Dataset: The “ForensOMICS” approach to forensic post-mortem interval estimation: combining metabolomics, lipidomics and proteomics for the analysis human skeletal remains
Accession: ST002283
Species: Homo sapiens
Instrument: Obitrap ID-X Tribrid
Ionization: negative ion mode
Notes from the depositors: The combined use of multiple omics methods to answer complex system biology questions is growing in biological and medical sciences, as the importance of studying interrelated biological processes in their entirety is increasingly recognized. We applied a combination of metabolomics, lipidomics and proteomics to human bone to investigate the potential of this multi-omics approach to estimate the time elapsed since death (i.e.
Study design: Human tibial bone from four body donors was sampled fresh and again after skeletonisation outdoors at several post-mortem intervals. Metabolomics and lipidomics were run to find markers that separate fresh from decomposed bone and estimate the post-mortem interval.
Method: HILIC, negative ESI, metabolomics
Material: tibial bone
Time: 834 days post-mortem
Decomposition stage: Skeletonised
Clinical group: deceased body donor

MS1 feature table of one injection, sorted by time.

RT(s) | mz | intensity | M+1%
175 | 493.153 | 3.4e4 | -
175 | 370.159 | 3.4e4 | -
175 | 625.448 | 3.2e4 | -
175 | 362.263 | 2.8e4 | -
176 | 370.294 | 1.4e5 | 20
176 | 495.299 | 1.4e5 | 36
176 | 447.298 | 4.3e4 | -
176 | 683.153 | 3.8e4 | -
176 | 416.282 | 8.3e4 | 40
177 | 697.465 | 6.3e4 | -
177 | 496.373 | 6.0e4 | 38
177 | 811.539 | 5.9e4 | -
177 | 513.363 | 5.1e4 | -
177 | 452.409 | 3.4e4 | 45
177 | 633.340 | 6.9e4 | -
177 | 479.318 | 4.5e4 | -
177 | 512.430 | 4.3e4 | -
177 | 487.342 | 4.3e4 | -
177 | 491.248 | 3.7e4 | -
177 | 387.201 | 3.5e4 | -
177 | 605.403 | 3.3e4 | -
177 | 383.176 | 3.3e4 | -
177 | 610.350 | 3.1e4 | -
177 | 547.179 | 2.9e4 | -
177 | 581.425 | 2.9e4 | -
178 | 811.570 | 9.0e4 | 48
178 | 838.588 | 3.3e4 | -
179 | 577.481 | 1.1e5 | -
179 | 372.900 | 3.3e4 | -
180 | 809.553 | 7.7e4 | 60
180 | 491.317 | 7.5e4 | 26
180 | 645.128 | 7.2e4 | 54
180 | 436.875 | 3.4e4 | -
180 | 836.571 | 3.1e4 | -
180 | 671.449 | 5.0e4 | -
180 | 935.572 | 4.7e4 | 50
180 | 605.334 | 4.0e4 | -
180 | 795.455 | 3.4e4 | 60
180 | 387.095 | 3.0e4 | -
181 | 377.163 | 1.2e5 | 16
